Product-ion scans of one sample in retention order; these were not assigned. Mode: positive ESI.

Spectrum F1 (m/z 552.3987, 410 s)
110.107  21%
117.090  100%
119.099  23%
123.044  22%
175.134  23%
186.126  42%
227.103  23%
233.167  21%
244.155  26%
313.201  46%
341.948  24%
351.023  25%
408.299  22%
408.984  23%
419.820  22%
543.367  23%
543.886  37%
550.421  26%

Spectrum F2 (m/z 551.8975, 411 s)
99.080  27%
100.075  31%
117.091  100%
152.010  33%
170.101  34%
175.134  33%
180.095  27%
186.136  57%
245.108  37%
252.100  28%
273.190  32%
338.050  28%
339.922  28%
394.411  29%
418.244  33%
463.230  38%
534.363  32%
539.849  31%

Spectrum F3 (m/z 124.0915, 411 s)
84.042  100%

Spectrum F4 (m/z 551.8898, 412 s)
81.031  43%
85.099  25%
104.007  25%
117.094  90%
123.113  37%
155.002  25%
161.006  24%
175.132  62%
185.890  36%
215.145  100%
233.175  81%
273.181  24%
302.211  39%
489.161  25%
532.391  31%
543.375  33%
543.892  38%
549.289  42%

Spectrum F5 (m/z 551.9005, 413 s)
87.979  30%
97.104  31%
101.094  20%
108.058  24%
117.090  100%
175.134  34%
203.107  19%
203.958  31%
226.045  25%
256.159  17%
260.069  25%
354.020  25%
402.292  25%
497.208  25%
511.228  21%
516.304  17%
526.145  17%
548.492  21%

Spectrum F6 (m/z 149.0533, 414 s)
90.978  31%
105.034  100%
107.972  71%
121.063  44%

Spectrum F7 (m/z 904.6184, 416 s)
87.046  100%
180.116  36%
262.140  32%
269.224  35%
378.906  30%
424.913  30%
538.691  30%
647.256  38%
684.696  39%
747.482  35%
758.138  43%
776.006  30%
805.535  38%
820.420  29%
829.804  31%
863.566  45%
891.047  35%
903.062  48%

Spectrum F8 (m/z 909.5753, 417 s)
87.044  7%
159.092  6%
169.071  4%
297.182  4%
315.004  5%
316.900  5%
328.993  5%
447.224  5%
461.290  5%
489.660  5%
520.191  4%
532.299  5%
642.279  5%
770.820  7%
863.578  10%
865.589  5%
905.640  10%
909.574  100%

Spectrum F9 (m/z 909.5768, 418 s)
243.016  4%
261.171  4%
317.074  4%
412.363  4%
451.130  4%
487.129  4%
515.008  4%
580.719  4%
615.448  4%
732.202  4%
739.253  4%
806.492  5%
854.683  4%
863.573  8%
896.403  4%
905.618  7%
906.647  11%
909.574  100%

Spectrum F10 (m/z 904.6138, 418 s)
81.072  22%
87.045  49%
148.004  23%
203.124  35%
216.931  15%
245.005  26%
264.280  14%
283.012  17%
441.225  16%
578.486  18%
649.039  23%
665.218  19%
804.354  18%
831.977  15%
851.738  16%
860.772  17%
901.397  15%
904.621  100%

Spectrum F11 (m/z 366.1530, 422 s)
137.061  49%
151.074  82%
175.035  64%
195.969  46%
213.095  62%
216.828  59%
223.081  46%
268.148  49%
307.143  59%
313.202  100%
319.077  62%
322.185  41%
357.252  72%

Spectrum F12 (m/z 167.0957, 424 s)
84.044  4%
84.960  10%
86.059  7%
102.972  4%
108.012  5%
124.088  100%
125.088  13%
127.088  4%
143.995  10%
150.070  5%
151.014  9%
167.099  40%

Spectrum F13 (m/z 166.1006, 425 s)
74.979  6%
81.043  6%
83.063  7%
108.061  6%
120.039  10%
124.088  100%
126.016  4%
127.052  8%
138.104  5%
148.092  6%
149.032  4%
150.069  6%
151.013  5%

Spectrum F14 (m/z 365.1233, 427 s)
92.982  100%
123.082  100%
164.928  84%
183.989  75%
193.082  56%
193.198  72%
224.020  97%
226.950  94%
241.090  81%
243.108  72%
300.974  81%
302.831  81%
309.176  87%
310.190  100%
329.091  66%
334.163  59%
347.229  53%
348.321  62%

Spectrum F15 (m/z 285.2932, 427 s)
76.040  12%
90.973  10%
175.150  9%
182.124  9%
228.077  8%
244.114  9%
247.148  11%
258.108  10%
266.248  7%
270.861  13%
276.797  8%
279.023  8%
285.289  100%

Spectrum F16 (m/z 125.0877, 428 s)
83.058  8%
84.055  6%
125.084  100%

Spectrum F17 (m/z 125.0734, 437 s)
83.061  100%
84.052  34%
102.949  36%

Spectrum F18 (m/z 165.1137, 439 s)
80.950  13%
83.062  10%
106.066  14%
123.075  14%
123.094  13%
124.051  15%
124.086  100%
137.106  13%

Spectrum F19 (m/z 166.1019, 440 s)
84.046  6%
84.961  3%
123.080  3%
124.059  4%
124.087  100%
125.087  4%
126.061  3%
149.072  3%
150.065  4%
166.099  78%

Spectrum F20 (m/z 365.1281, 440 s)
90.979  58%
123.044  60%
159.976  69%
161.020  48%
170.136  100%
184.074  50%
190.098  50%
192.077  85%
195.028  69%
195.060  79%
207.055  58%
231.216  44%
250.102  54%
254.185  73%
261.145  83%
264.177  48%
307.110  54%
363.290  54%

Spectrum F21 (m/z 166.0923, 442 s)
83.062  4%
84.959  3%
107.061  8%
108.044  5%
124.086  100%
125.081  13%

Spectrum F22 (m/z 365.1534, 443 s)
174.998  59%
176.074  62%
177.016  100%
181.089  66%
215.070  59%
226.949  69%
231.064  62%
252.130  78%
298.734  72%
303.107  59%
363.167  69%
363.330  66%

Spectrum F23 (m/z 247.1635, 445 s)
124.086  100%
125.089  20%
148.092  12%
155.064  6%
163.090  12%
165.118  10%
175.114  6%
189.110  9%
205.079  11%
206.138  12%
212.142  8%
247.166  25%

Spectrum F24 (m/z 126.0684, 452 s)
84.046  14%
116.944  8%
124.089  10%
126.068  100%

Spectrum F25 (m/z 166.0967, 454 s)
83.062  7%
84.961  5%
107.062  5%
107.971  5%
109.065  6%
110.033  7%
124.088  100%
125.069  4%
125.087  13%
126.073  5%
147.093  4%
148.081  7%
151.096  8%
166.097  93%

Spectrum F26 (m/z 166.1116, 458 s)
80.944  5%
84.042  5%
107.060  4%
108.065  5%
123.948  4%
124.088  100%
125.081  12%
126.078  6%
131.887  8%
148.088  6%
149.089  4%
164.125  7%

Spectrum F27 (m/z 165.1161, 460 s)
84.942  5%
119.977  3%
123.092  6%
124.089  100%
125.069  9%
125.089  6%
138.055  4%
165.113  27%

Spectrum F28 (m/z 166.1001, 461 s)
81.043  4%
84.046  4%
107.059  6%
122.085  3%
124.087  100%
125.073  8%
148.088  5%
149.088  4%
166.100  88%

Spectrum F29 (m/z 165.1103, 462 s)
124.088  100%
125.073  15%
138.077  5%
148.089  19%

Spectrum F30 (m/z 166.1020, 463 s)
81.043  5%
82.024  2%
84.046  6%
102.962  3%
107.060  2%
120.972  3%
124.089  76%
125.069  7%
125.092  3%
126.086  2%
138.092  3%
141.066  2%
148.089  13%
149.072  2%
150.072  2%
151.010  3%
166.098  100%

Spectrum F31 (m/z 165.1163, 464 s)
80.948  4%
107.058  7%
111.088  4%
121.975  4%
124.057  4%
124.088  100%
125.073  5%
148.089  28%
165.113  30%

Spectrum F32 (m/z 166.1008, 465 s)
83.059  3%
107.054  2%
108.875  4%
110.066  3%
123.092  3%
124.051  4%
124.088  100%
125.071  11%
131.085  3%
137.107  3%
148.085  16%
149.069  4%
166.100  100%

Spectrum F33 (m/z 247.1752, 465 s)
124.087  100%
133.976  6%
148.080  6%
165.073  6%
189.109  5%
191.017  5%
206.150  11%
207.126  4%
210.026  5%
220.112  6%
221.922  6%
247.172  10%

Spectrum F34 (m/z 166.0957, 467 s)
83.061  2%
85.033  3%
106.068  4%
107.061  3%
118.969  3%
119.052  3%
123.096  3%
124.026  4%
124.088  100%
125.072  7%
125.091  9%
126.067  4%
148.093  3%
150.193  2%
166.097  78%

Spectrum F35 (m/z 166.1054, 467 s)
81.041  3%
84.046  16%
86.061  4%
109.077  5%
123.095  4%
124.089  100%
125.087  13%
137.101  3%
148.090  4%
149.072  2%
150.018  2%
151.009  2%

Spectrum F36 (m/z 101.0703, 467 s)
83.086  23%
101.072  100%

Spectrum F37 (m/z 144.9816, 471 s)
85.041  28%
86.043  8%
104.048  21%
117.980  6%
121.968  100%
131.965  10%
144.983  56%

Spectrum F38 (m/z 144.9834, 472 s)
85.041  17%
103.954  6%
104.047  11%
121.968  100%
131.964  28%
144.980  26%

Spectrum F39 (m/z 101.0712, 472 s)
83.082  12%
101.071  100%

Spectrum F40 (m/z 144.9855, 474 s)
85.041  10%
98.095  6%
102.067  6%
103.955  4%
104.047  22%
121.942  7%
121.968  100%
123.967  4%
129.035  7%
131.958  8%
135.972  6%
144.983  37%

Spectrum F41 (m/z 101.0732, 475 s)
83.088  14%
101.072  100%

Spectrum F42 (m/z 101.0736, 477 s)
83.083  10%
98.018  5%
101.073  100%

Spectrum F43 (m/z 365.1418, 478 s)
90.978  5%
97.095  5%
151.006  5%
158.967  8%
163.004  6%
163.098  6%
167.133  6%
168.043  5%
184.890  7%
190.024  5%
226.956  8%
239.123  4%
252.888  7%
273.005  4%
340.988  4%
363.175  8%
363.295  5%
365.138  100%

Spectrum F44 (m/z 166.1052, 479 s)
81.037  6%
84.961  5%
98.976  8%
107.060  5%
123.079  5%
123.095  5%
124.088  100%
125.076  16%
135.085  5%
148.092  19%
149.053  4%
150.093  4%

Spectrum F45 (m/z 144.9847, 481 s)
85.040  28%
104.046  14%
107.913  8%
121.967  100%
122.112  6%
122.968  11%
123.963  15%
131.962  20%
144.985  36%

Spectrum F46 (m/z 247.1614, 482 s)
99.092  3%
109.102  4%
124.037  3%
124.064  3%
124.088  100%
125.090  6%
140.996  4%
148.090  13%
160.005  4%
165.113  5%
177.090  3%
189.114  3%
190.114  3%
192.102  3%
206.074  4%
206.142  7%
212.152  4%
228.096  4%

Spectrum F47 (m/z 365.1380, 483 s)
80.952  6%
90.981  13%
107.088  5%
117.090  6%
176.980  6%
177.132  5%
184.893  8%
196.868  4%
197.056  5%
226.955  9%
233.950  9%
251.259  6%
253.941  10%
295.900  5%
318.171  6%
363.142  7%
363.270  5%
365.137  100%

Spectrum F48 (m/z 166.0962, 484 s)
80.947  3%
81.041  4%
84.044  5%
107.062  10%
123.078  2%
123.097  3%
124.088  100%
125.074  29%
126.072  3%
133.983  3%
138.115  3%
148.076  3%
149.071  2%

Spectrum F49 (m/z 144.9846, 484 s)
85.042  9%
87.022  7%
101.053  6%
104.046  20%
117.964  6%
121.969  100%
123.968  13%
129.029  4%
131.937  6%
131.965  17%
144.983  44%

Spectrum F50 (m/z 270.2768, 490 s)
86.109  97%
135.010  100%
136.024  67%
148.084  59%
182.085  62%
212.044  59%
213.115  51%
229.095  67%
231.096  64%
243.082  49%

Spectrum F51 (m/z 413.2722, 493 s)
90.979  8%
153.061  11%
159.017  7%
165.167  10%
167.137  7%
182.876  8%
205.124  8%
221.195  13%
233.035  9%
242.854  8%
243.152  7%
250.114  7%
269.968  9%
284.819  8%
296.898  9%
411.216  15%
411.375  12%
413.275  100%

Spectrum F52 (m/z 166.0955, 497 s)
81.042  4%
83.060  2%
84.045  7%
107.012  3%
107.060  5%
124.089  92%
125.087  11%
149.072  2%
150.070  2%
166.099  100%

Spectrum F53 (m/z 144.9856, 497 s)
85.039  11%
87.021  7%
104.047  7%
117.963  5%
118.966  2%
121.967  100%
122.004  3%
123.966  10%
128.053  3%
144.983  23%

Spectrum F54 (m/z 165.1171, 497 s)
82.063  5%
83.063  3%
85.040  5%
95.089  4%
124.054  5%
124.089  100%
125.079  8%
142.964  4%
147.093  9%
165.113  44%

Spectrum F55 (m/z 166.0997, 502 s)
77.887  2%
84.047  6%
107.055  2%
108.010  2%
122.034  2%
124.088  89%
125.091  7%
138.099  2%
148.090  6%
149.936  4%
150.104  3%
166.100  100%

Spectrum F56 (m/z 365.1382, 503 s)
89.059  8%
90.981  12%
132.978  7%
138.104  6%
164.083  7%
168.067  5%
197.092  6%
208.056  6%
215.100  7%
226.951  20%
244.037  8%
252.883  16%
256.138  9%
297.987  5%
298.118  9%
302.796  7%
320.871  6%
365.141  100%

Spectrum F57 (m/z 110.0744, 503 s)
83.058  7%
88.006  14%
96.064  9%
97.011  42%
106.002  8%
106.016  9%
110.072  100%

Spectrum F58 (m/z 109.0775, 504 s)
83.064  11%
87.006  9%
93.046  9%
106.019  10%
109.078  100%

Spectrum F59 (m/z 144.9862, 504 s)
85.043  6%
86.022  3%
99.048  2%
104.046  6%
117.958  3%
121.968  100%
123.922  2%
123.972  4%
129.023  3%
131.962  13%
144.985  34%

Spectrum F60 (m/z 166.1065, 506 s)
80.949  3%
81.043  5%
83.064  3%
84.046  4%
102.062  3%
123.083  4%
124.089  100%
125.076  9%
148.094  6%
149.070  3%
150.074  3%

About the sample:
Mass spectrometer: impact
Method: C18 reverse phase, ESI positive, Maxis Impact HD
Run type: blank
Data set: Malawi Legume Study
